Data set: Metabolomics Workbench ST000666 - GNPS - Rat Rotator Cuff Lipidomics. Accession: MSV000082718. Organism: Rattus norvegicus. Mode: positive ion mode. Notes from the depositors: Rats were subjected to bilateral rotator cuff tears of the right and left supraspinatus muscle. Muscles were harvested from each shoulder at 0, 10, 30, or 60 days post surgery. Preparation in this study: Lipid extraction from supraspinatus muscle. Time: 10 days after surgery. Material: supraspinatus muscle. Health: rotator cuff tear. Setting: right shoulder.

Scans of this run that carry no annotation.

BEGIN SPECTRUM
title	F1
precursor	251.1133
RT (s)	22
[126.0220] 8; [149.0217] 2; [153.0658] 6;
[168.1120] 2; [170.0916] 12; [180.1139] 2;
[197.1389] 6; [204.1286] 3; [207.1224] 3;
[212.0995] 2; [224.1026] 6; [229.1546] 20;
[241.1298] 100; [251.1166] 13
END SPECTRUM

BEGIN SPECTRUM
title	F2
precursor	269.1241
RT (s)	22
[104.9925] 82; [112.8959] 24; [132.0760] 5;
[137.0450] 100; [138.0532] 4; [149.0687] 4;
[150.9786] 5; [153.0650] 4; [167.0526] 3;
[170.0888] 4; [176.0410] 5; [180.8964] 4;
[186.9945] 89; [187.0152] 3; [217.0131] 8;
[224.0994] 2; [229.1592] 8; [241.1351] 15;
[241.1625] 3; [246.0826] 2; [251.1131] 4;
[251.1280] 3; [258.1134] 8; [258.1722] 2;
[262.9295] 7; [263.1117] 79; [263.1450] 16
END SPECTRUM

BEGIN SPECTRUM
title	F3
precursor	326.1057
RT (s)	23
[90.0541] 6; [96.9242] 3; [112.8958] 14;
[132.0765] 48; [137.0476] 27; [150.9781] 3;
[167.0307] 4; [170.8534] 8; [180.8923] 4;
[185.9602] 21; [186.9955] 100; [192.0148] 14;
[193.0694] 4; [207.9869] 9; [208.0096] 3;
[209.9938] 3; [217.0158] 6; [241.1270] 20;
[241.1512] 8; [244.0759] 9; [244.0876] 7;
[251.1179] 12; [252.1662] 10; [258.1169] 8;
[263.1125] 69; [263.1421] 11; [263.1654] 10;
[265.9496] 5; [266.1523] 10; [268.9977] 36;
[269.0931] 13; [269.1231] 14; [269.1567] 10;
[269.1891] 5; [326.1042] 11
END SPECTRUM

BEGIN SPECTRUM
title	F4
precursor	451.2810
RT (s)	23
[112.8958] 9; [176.0412] 9; [180.8932] 9;
[185.9600] 34; [186.9954] 100; [192.0125] 32;
[194.0114] 9; [196.8688] 7; [201.9326] 10;
[204.9671] 9; [207.9902] 16; [209.0882] 7;
[212.8404] 8; [241.1293] 12; [244.0775] 12;
[258.1090] 16; [263.1136] 84; [263.1446] 16;
[268.8311] 8; [268.9946] 35; [269.0101] 12;
[269.1107] 9; [269.1220] 26; [269.1810] 12;
[271.0763] 10; [286.9758] 15; [287.0520] 8;
[294.8748] 20; [317.0500] 16; [325.9285] 11;
[326.0769] 9; [326.1041] 18; [326.1564] 11;
[326.1771] 20; [352.8860] 32; [391.0814] 7
END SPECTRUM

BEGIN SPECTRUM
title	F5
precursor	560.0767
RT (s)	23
[185.9593] 46; [186.9960] 43; [192.0157] 33;
[200.0700] 50; [201.9321] 70; [207.9886] 100;
[212.8406] 20; [251.1134] 15; [258.1065] 22;
[263.1156] 71; [263.1621] 21; [265.9467] 25;
[266.1474] 16; [268.9956] 20; [269.1243] 24;
[270.9510] 28; [286.9376] 20; [286.9726] 20;
[287.0501] 16; [287.0664] 16; [292.8789] 20;
[294.8734] 29; [301.0663] 16; [313.9522] 15;
[317.0405] 44; [319.0399] 34; [348.0688] 16;
[440.9314] 26; [450.8073] 40; [450.9684] 41;
[451.0634] 27; [451.0992] 46; [451.1929] 73;
[451.2250] 91; [462.1670] 19; [477.9753] 23
END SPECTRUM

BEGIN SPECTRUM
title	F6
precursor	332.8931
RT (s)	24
[136.9404] 91; [234.9177] 100; [332.8951] 18
END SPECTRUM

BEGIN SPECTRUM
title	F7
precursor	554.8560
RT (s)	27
[112.8960] 3; [136.9400] 7; [176.8758] 4;
[218.9434] 5; [234.9177] 98; [276.9014] 4;
[292.8762] 18; [316.9213] 17; [317.0378] 9;
[332.8945] 100; [358.8662] 3; [383.0633] 2;
[414.8949] 10; [415.0238] 3; [430.8694] 23;
[431.0146] 2; [456.8773] 6; [456.8991] 4;
[456.9392] 4; [457.0764] 2; [457.1292] 2;
[468.9372] 3; [472.8445] 3; [496.8942] 4;
[512.8536] 2; [512.8743] 5; [512.9978] 3;
[528.8456] 16; [554.8487] 7
END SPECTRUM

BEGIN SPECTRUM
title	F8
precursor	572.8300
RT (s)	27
[136.9393] 18; [212.8414] 40; [218.9437] 37;
[234.9179] 43; [284.9749] 13; [292.8756] 41;
[294.8483] 12; [294.8732] 48; [294.9300] 38;
[300.9461] 45; [308.8527] 13; [310.8448] 12;
[316.9204] 28; [332.8961] 57; [376.8484] 18;
[376.9297] 31; [382.9532] 19; [392.8453] 12;
[392.9072] 100; [398.9227] 14; [414.8128] 16;
[430.8634] 13; [456.8796] 14; [464.7806] 12;
[464.9534] 17; [474.8238] 13; [474.8535] 41;
[474.9054] 19; [474.9770] 15; [480.9326] 33;
[528.8500] 18; [554.8593] 20; [562.7594] 13;
[562.8796] 12; [562.9305] 41; [572.8230] 39
END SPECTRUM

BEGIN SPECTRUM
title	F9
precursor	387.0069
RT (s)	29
[105.0705] 5; [122.9258] 1; [134.9831] 1;
[136.9397] 1; [138.9386] 3; [160.9011] 4;
[175.0021] 6; [176.8735] 1; [212.8446] 2;
[214.8479] 1; [218.9437] 5; [219.1730] 2;
[250.9722] 12; [281.1161] 1; [289.0213] 1;
[289.1216] 1; [303.0517] 1; [305.0488] 5;
[305.0862] 2; [325.0367] 1; [326.0334] 1;
[327.0298] 3; [327.0847] 1; [387.0103] 100
END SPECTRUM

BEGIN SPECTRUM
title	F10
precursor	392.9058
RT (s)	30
[136.9399] 7; [149.0245] 3; [160.9018] 3;
[166.9505] 5; [175.0016] 3; [196.8751] 3;
[212.8473] 19; [234.8333] 2; [250.9726] 11;
[256.9770] 2; [289.0657] 2; [294.8467] 2;
[294.8737] 4; [294.9309] 39; [305.0470] 5;
[327.0367] 6; [332.8109] 5; [385.7938] 3;
[387.0108] 100; [387.0582] 7; [387.0988] 18;
[387.1366] 7; [387.1821] 16; [387.2190] 2;
[392.9066] 45
END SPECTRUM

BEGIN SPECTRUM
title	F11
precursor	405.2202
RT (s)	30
[105.0707] 7; [106.0745] 4; [121.0657] 2;
[122.0675] 2; [136.9768] 1; [147.0672] 2;
[178.8743] 5; [212.8475] 5; [267.1229] 3;
[268.1266] 7; [282.1073] 2; [294.8693] 2;
[294.9304] 19; [305.0544] 2; [307.0741] 2;
[307.1139] 3; [323.1257] 1; [332.8098] 2;
[345.0115] 3; [370.1766] 2; [387.0108] 15;
[387.0505] 1; [387.0930] 2; [387.1121] 4;
[387.1640] 2; [387.1844] 3; [388.1855] 49;
[392.8367] 1; [392.9063] 21; [393.0241] 5;
[393.0750] 4; [393.1071] 2; [393.1328] 4;
[393.1835] 18; [393.2464] 3; [405.2251] 100
END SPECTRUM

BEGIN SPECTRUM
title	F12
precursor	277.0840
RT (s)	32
[96.9260] 2; [142.1581] 7; [143.1626] 7;
[151.1201] 2; [170.0964] 2; [185.2082] 5;
[203.0940] 3; [224.1051] 5; [235.1691] 2;
[241.1296] 38; [241.1968] 5; [266.1160] 13;
[266.1519] 100; [266.1835] 2; [277.0849] 76
END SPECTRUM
